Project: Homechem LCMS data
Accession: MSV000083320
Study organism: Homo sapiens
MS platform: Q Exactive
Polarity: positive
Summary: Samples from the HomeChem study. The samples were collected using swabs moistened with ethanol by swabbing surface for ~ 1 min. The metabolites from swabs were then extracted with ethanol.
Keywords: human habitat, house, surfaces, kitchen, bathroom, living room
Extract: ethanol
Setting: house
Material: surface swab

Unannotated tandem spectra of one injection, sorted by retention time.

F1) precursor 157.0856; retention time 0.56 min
Mass       Int. (%)
79.0544    7
81.0333    4
83.0493    14
87.0442    6
93.0702    10
95.0490    8
97.0284    100
97.0648    64
99.0439    23
111.0436   19
111.0803   66
115.0752   8
115.9642   9
121.0285   7
125.0232   33
139.0390   14
139.0493   6
139.0752   53
157.0841   77

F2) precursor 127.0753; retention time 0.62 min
Mass       Int. (%)
79.0544    16
81.0336    14
81.0700    59
83.0492    22
84.9598    2
85.0285    70
85.0509    10
85.0648    12
97.0648    2
99.0441    3
99.0803    15
109.0283   10
109.0647   24
109.1015   1
127.0731   100

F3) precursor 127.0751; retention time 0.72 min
Mass       Int. (%)
79.0544    13
81.0335    10
81.0700    53
83.0492    14
84.9596    3
85.0284    18
85.0509    12
85.0648    15
85.9452    1
95.0493    2
97.0648    2
98.9845    1
99.0440    4
99.0803    20
103.9558   1
109.0283   14
109.0647   40
109.1012   2
124.8916   1
127.0729   100

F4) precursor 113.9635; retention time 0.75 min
Mass       Int. (%)
90.9476    100
91.0573    1
108.9582   24
113.9636   36

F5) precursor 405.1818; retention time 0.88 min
Mass       Int. (%)
92.8892    5
157.0875   5
199.0638   55
217.0744   88
227.0586   18
235.0853   7
245.0692   100
263.0799   18
341.1639   9
359.1744   17

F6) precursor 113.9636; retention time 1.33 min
Mass       Int. (%)
86.0601    1
90.9477    100
91.0573    1
108.9582   24
113.9636   35

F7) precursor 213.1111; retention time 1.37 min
Mass       Int. (%)
88.0753    7
111.0802   11
149.0968   8
153.0910   12
167.0700   14
167.1069   9
187.9753   7
195.1000   9
213.1096   100

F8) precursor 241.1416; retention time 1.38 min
Mass       Int. (%)
95.0491    5
97.0649    5
99.0440    6
109.0648   5
123.0800   6
181.0853   7
195.1019   8
198.0135   5
223.0948   11
241.1412   100

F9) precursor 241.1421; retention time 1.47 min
Mass       Int. (%)
99.0442    5
147.9234   4
154.1705   4
181.0866   5
193.8787   5
197.0122   10
222.9913   10
223.0951   9
241.1412   100

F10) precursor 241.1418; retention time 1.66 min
Mass       Int. (%)
95.0854    7
99.0439    6
135.0803   6
152.9231   5
181.0855   9
195.1011   8
197.0120   11
223.0944   12
241.1411   100

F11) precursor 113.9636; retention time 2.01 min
Mass       Int. (%)
90.9477    100
91.0573    2
108.9582   23
113.9636   33

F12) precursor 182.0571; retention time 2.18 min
Mass       Int. (%)
95.0495    6
96.0529    5
99.0438    5
122.0678   6
122.1040   7
136.0841   9
139.0390   10
154.0864   6
159.0327   5
164.0788   15
167.0337   7
182.0571   100

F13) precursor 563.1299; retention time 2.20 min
Mass       Int. (%)
98.9750    13
143.0015   14
158.9967   36
161.0120   15
177.0066   24
185.0125   16
189.0071   17
201.0068   22
219.0169   41
237.0282   41
259.0494   16
280.0246   13
295.0499   15
313.0593   25
325.0597   12
385.0796   13
403.0906   36
427.0919   28
445.1006   14
517.1214   100
535.1323   17
563.1260   21

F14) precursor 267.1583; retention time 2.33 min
Mass       Int. (%)
97.0649    7
99.0440    19
101.0595   8
107.0854   8
109.0644   9
111.0807   11
121.1011   7
123.0804   19
125.0597   13
125.0960   9
145.1008   9
149.0962   18
163.1117   7
167.1069   11
173.0959   6
189.1274   19
191.1063   21
207.1383   13
209.1171   45
231.1368   9
249.1481   30
267.1568   100

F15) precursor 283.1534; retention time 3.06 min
Mass       Int. (%)
79.0542    5
81.0700    5
93.0699    7
95.0855    6
97.0647    8
99.0440    84
107.0490   7
107.0854   5
109.0646   5
119.0857   6
121.1010   7
123.0803   6
125.0599   9
137.0961   6
145.1012   8
163.1118   10
165.0911   10
173.0959   5
183.1013   5
223.1310   7
265.1422   11
283.1517   100

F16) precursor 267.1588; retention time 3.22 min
Mass       Int. (%)
85.0649    30
93.0699    21
97.0648    33
99.0440    34
107.0853   23
109.0647   18
111.0803   22
123.0802   17
127.1116   20
135.0803   17
145.1010   20
151.1116   26
163.1115   34
169.1223   17
181.1221   100
189.1276   17
191.1066   19
209.1172   25
231.1374   22
249.1480   23
249.1850   28
267.1568   82

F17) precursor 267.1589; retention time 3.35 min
Mass       Int. (%)
93.0699    11
95.0853    10
97.0647    10
99.0442    19
105.0701   12
107.0854   14
109.0649   15
119.0855   11
121.1012   9
123.0803   15
125.0597   9
125.0960   12
135.0802   13
145.1010   13
149.0960   14
163.1115   10
189.1279   12
191.1064   14
209.1170   20
231.1382   13
249.1488   22
267.1566   100

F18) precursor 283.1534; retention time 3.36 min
Mass       Int. (%)
93.0698    9
95.0493    16
95.0854    10
97.0649    14
99.0440    46
101.0596   27
107.0851   12
109.0646   12
111.0802   8
127.1117   8
137.0960   18
149.0959   9
163.1115   12
165.0908   8
167.1062   9
177.1271   11
187.1115   12
205.1221   42
223.1330   61
247.1328   41
265.1433   71
283.1514   100

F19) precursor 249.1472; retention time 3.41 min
Mass       Int. (%)
93.0699    11
99.0440    11
105.0701   9
107.0854   11
109.0648   10
119.0854   9
121.0648   13
123.0802   8
131.0855   14
135.0803   9
145.1011   13
147.0802   8
159.0803   10
161.0961   9
163.1122   10
171.1171   10
173.0961   10
189.0908   9
189.1272   11
191.1059   14
231.1383   15
249.1469   100

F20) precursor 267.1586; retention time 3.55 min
Mass       Int. (%)
81.0700    7
85.0648    5
93.0696    7
95.0491    6
99.0440    10
101.0599   6
105.0699   6
107.0854   7
109.0647   7
119.0857   7
121.1011   7
123.0421   5
123.0807   7
145.1014   7
147.1169   6
149.0959   5
189.1273   6
191.1069   8
209.1169   13
231.1382   8
249.1478   12
267.1570   100

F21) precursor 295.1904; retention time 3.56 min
Mass       Int. (%)
81.0699    30
93.0698    35
95.0855    29
99.0440    45
107.0855   36
109.0648   33
109.1011   28
111.0804   33
125.0595   32
125.0960   61
127.0752   43
133.1012   33
135.0805   30
149.0961   42
151.1118   36
153.0910   67
167.1066   60
195.1012   31
209.1170   52
249.1098   58
277.1798   45
295.1884   100

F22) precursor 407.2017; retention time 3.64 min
Mass       Int. (%)
95.0487    1
99.0437    1
107.0855   1
109.0647   1
111.0419   1
111.0799   1
135.0798   1
149.0954   1
167.0670   2
207.0984   2
225.1082   1
233.1150   8
251.1253   70
265.1420   4
275.1240   2
279.1541   2
291.1556   2
293.1358   11
309.1648   2
349.1606   1
389.1924   11
407.2010   100

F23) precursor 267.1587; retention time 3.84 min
Mass       Int. (%)
81.0700    24
85.0648    26
93.0698    17
95.0855    27
97.0647    44
99.0439    26
107.0858   29
109.0648   38
121.1009   21
123.0802   35
133.1009   18
137.0961   17
145.1009   26
149.0961   27
163.1113   30
167.1064   23
181.1216   28
189.1272   24
191.1066   25
209.1172   60
249.1495   37
267.1572   100

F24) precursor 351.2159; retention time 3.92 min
Mass       Int. (%)
93.0698    8
95.0855    8
99.0440    10
99.0803    7
107.0855   10
111.0805   7
119.0853   6
121.1010   7
123.0805   6
125.0597   8
125.0958   6
147.1166   6
149.0959   12
165.0908   7
167.1065   9
183.1016   14
189.1273   6
209.1169   19
251.1253   8
293.1746   21
333.2052   13
351.2144   100

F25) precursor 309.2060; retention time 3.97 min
Mass       Int. (%)
81.0699    7
93.0698    9
95.0492    6
95.0856    8
97.0647    8
99.0439    17
105.0698   6
107.0854   8
109.0648   6
121.1015   7
123.0805   10
125.0963   8
127.1118   6
131.0855   6
133.1012   6
135.0803   6
137.0961   6
163.1117   11
205.1221   16
223.1328   6
291.1952   16
309.2038   100

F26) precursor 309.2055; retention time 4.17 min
Mass       Int. (%)
81.0700    6
93.0698    10
95.0854    9
99.0442    11
99.0802    7
105.0698   7
107.0856   10
109.0647   8
111.0804   7
119.0859   7
121.1012   8
123.0804   11
125.0960   12
133.1013   6
135.0806   6
149.0959   8
151.1116   12
163.1116   8
181.1222   6
273.1850   8
291.1951   20
309.2040   100

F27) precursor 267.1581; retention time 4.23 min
Mass       Int. (%)
81.0700    8
93.0698    7
95.0853    8
99.0440    8
101.0596   7
107.0856   7
109.0647   9
111.0803   8
119.0855   8
121.1010   12
123.0804   8
125.0595   8
149.0962   9
163.1114   10
167.1074   7
189.1273   6
191.1063   14
207.1375   9
209.1172   48
231.1380   6
249.1478   17
267.1567   100

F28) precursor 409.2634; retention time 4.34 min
Mass       Int. (%)
79.0546    9
83.0493    10
85.0650    10
93.0699    12
95.0491    8
97.0647    10
99.0441    16
107.0856   13
109.0646   13
111.0803   12
119.0854   8
123.0805   14
125.0963   13
127.1118   11
135.0801   10
141.0904   8
147.1167   8
179.1067   8
205.1225   9
293.1726   17
335.2195   17
409.2629   100

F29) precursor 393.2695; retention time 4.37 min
Mass       Int. (%)
81.0700    42
93.0701    43
99.0439    72
105.0699   43
107.0855   66
109.0646   68
109.1010   42
119.0859   42
121.0651   42
121.1010   42
123.0805   72
125.0959   100
127.1115   83
133.1010   60
135.0806   60
137.0962   49
147.1166   42
149.0965   64
153.0912   44
159.1171   53
205.1219   62
375.2543   56

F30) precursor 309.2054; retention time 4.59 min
Mass       Int. (%)
81.0701    25
93.0698    17
95.0855    26
99.0439    15
107.0855   29
109.0647   20
109.1012   18
111.0805   16
119.0854   19
121.1011   23
123.0803   24
125.0959   23
133.0645   18
135.0807   18
139.0753   16
147.1167   16
163.1116   19
193.1222   36
245.0704   15
273.1846   23
291.1947   44
309.2032   100

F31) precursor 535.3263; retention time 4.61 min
Mass       Int. (%)
107.0856   2
109.0648   2
125.0961   2
165.0900   4
191.1049   4
193.1206   3
194.0924   2
249.1467   7
251.1251   6
279.1569   2
291.1586   3
309.1669   7
333.2056   3
335.1827   13
393.2244   11
419.2403   41
433.2591   3
435.2758   2
461.2517   4
477.2819   25
517.3187   6
535.3263   100

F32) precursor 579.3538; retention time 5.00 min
Mass       Int. (%)
81.0699    7
84.9799    6
95.0491    9
95.0856    4
107.0853   5
118.8739   5
121.1013   9
125.0959   10
140.0626   5
143.1071   5
199.1523   5
209.1547   6
363.2146   18
377.2330   6
437.2518   7
463.2683   14
521.3040   6
561.3367   6
579.3497   100

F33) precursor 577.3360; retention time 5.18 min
Mass       Int. (%)
81.0701    9
93.0698    8
95.0854    9
97.1011    7
107.0856   11
109.1012   13
111.0804   7
119.0856   8
125.0963   14
135.0802   6
189.1119   10
191.1040   7
193.1210   9
227.1269   13
228.1314   11
335.1818   6
361.1999   6
435.2330   8
461.2505   7
519.2919   6
542.3064   10
577.3301   100

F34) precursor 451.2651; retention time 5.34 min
Mass       Int. (%)
81.0697    4
93.0697    3
95.0489    2
95.0853    2
101.0593   4
107.0854   4
119.0847   2
125.0956   2
133.1011   2
135.0799   3
135.1155   2
145.1007   2
151.9828   2
159.1161   4
179.1044   2
201.1255   2
211.0942   14
217.1188   3
263.1618   100
405.2236   2
451.2625   59

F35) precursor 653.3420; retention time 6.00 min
Mass       Int. (%)
81.0697    7
93.0701    8
107.0861   7
109.1017   7
110.9489   6
119.0859   9
125.0961   12
131.0855   5
192.8994   6
211.0942   12
227.1300   6
234.8258   6
239.1248   16
302.2244   6
334.2536   6
437.2145   18
465.2448   20
559.5359   6
592.3436   6
635.3959   6
653.3416   100

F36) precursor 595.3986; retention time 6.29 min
Mass       Int. (%)
93.0699    14
95.0855    14
105.0696   18
107.0856   21
109.1011   23
119.0855   24
127.1118   20
147.1167   16
161.1323   28
173.1326   11
175.1117   11
213.1271   15
215.1430   14
229.1577   11
267.1746   9
281.1901   14
303.2127   16
347.2391   10
389.2840   31
407.2942   14
577.3884   41
595.3920   100

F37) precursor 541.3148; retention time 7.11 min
Mass       Int. (%)
89.0595    2
107.0854   2
109.1009   3
110.0337   17
119.0852   2
123.0417   24
124.0495   11
137.0573   12
142.0231   2
168.0391   2
181.0463   3
182.0550   23
189.1636   2
209.0784   31
210.0868   10
223.0940   22
237.1095   7
265.1404   18
285.2945   2
309.1310   13
373.1291   70
541.3154   100

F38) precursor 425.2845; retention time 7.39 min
Mass       Int. (%)
81.0700    14
87.8840    5
93.0701    7
95.0855    18
97.0649    7
105.0695   5
107.0855   16
109.1012   16
119.0854   11
121.1011   12
123.1168   10
125.0592   5
130.1583   5
133.1009   13
135.1165   12
137.1321   6
147.1168   7
161.1327   9
191.1796   6
271.2381   6
287.1518   6
425.2871   100

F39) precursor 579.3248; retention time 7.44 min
Mass       Int. (%)
134.9841   5
145.0046   10
152.9947   27
162.9788   24
180.9896   85
188.9942   8
191.0105   10
199.0001   6
207.0048   9
216.9899   17
219.0048   19
235.0001   83
237.0524   8
244.9845   30
262.9951   100
275.0672   3
291.0631   7
293.1152   4
319.0575   15
375.1200   7
393.1298   5
449.1942   11

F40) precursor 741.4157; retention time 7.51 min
Mass       Int. (%)
110.0332   9
123.0412   9
210.0855   18
223.0934   6
309.1293   5
323.1464   17
365.1938   4
409.1805   12
465.2461   15
480.7802   4
513.7615   4
573.2335   45
741.4170   100

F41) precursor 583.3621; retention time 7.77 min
Mass       Int. (%)
110.0341   8
123.0415   13
124.0496   8
137.0570   3
152.0809   6
156.0395   2
165.0885   15
179.1045   4
182.0544   5
184.0694   3
209.0784   6
210.0862   3
223.0936   7
224.1012   5
251.1248   17
252.1328   3
265.1408   25
279.1562   4
307.1880   10
351.1773   12
415.1762   64
583.3626   100

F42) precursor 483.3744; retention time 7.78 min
Mass       Int. (%)
81.0699    6
83.0857    7
95.0853    5
97.1012    13
125.0960   12
189.1122   10
227.1264   4
345.8835   3
361.3076   4
483.3797   100

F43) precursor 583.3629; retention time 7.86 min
Mass       Int. (%)
81.0699    4
123.0415   7
124.0492   4
166.0958   4
187.1474   4
223.0952   5
237.1094   6
251.1260   14
265.1402   11
307.1873   14
351.1789   13
415.1762   54
430.7471   4
583.3603   100

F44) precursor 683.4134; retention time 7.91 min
Mass       Int. (%)
81.0701    3
110.0338   23
123.0413   9
124.0492   5
165.0886   19
166.0959   4
179.1040   3
198.0855   3
209.0787   3
210.0861   13
223.0937   9
252.1335   5
265.1410   14
279.1564   9
307.1891   3
309.1300   8
351.1777   22
365.1940   21
407.2408   20
451.2281   11
515.2281   70
683.4143   100

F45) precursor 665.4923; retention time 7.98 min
Mass       Int. (%)
75.0823    2
81.0702    5
97.9329    2
110.8957   2
207.9902   3
313.2744   2
353.2304   17
409.2566   11
517.5013   3
665.4976   100

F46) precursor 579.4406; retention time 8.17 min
Mass       Int. (%)
81.0701    15
95.0854    8
105.0697   7
107.0853   17
109.1014   11
119.0855   7
121.0652   7
121.1015   12
123.1168   6
133.1010   8
135.0798   8
135.1168   7
145.1012   7
169.1014   6
173.1315   8
175.1482   8
199.1479   6
215.1434   7
345.8500   6
417.3144   6
561.4287   23
579.4343   100

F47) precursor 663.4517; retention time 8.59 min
Mass       Int. (%)
251.0471   2
307.1077   1
327.0396   1
327.0782   29
383.1406   53
439.2033   69
495.2657   100
551.3278   32
607.3910   19
663.4604   7

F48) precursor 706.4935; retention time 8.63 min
Mass       Int. (%)
327.0786   11
347.8350   5
383.1419   25
439.2038   64
495.2659   100
551.3269   44
607.3909   52
663.4546   34

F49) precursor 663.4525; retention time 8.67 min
Mass       Int. (%)
251.0468   1
307.1095   2
327.0781   27
363.1713   1
383.1407   49
439.2032   67
495.2655   100
551.3283   44
607.3907   30
663.4548   9

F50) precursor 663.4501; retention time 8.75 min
Mass       Int. (%)
143.1299   2
169.9423   3
253.0129   2
284.2675   4
322.2812   3
327.0781   45
359.0969   3
383.1405   71
439.2034   92
495.2656   100
551.3284   41
607.3916   33

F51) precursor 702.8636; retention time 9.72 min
Mass       Int. (%)
90.9766    48
158.9640   62
168.1054   2
218.2771   2
226.9514   100
294.9381   2
332.1179   2
362.9255   17
430.9156   3
476.4699   3
556.5591   2
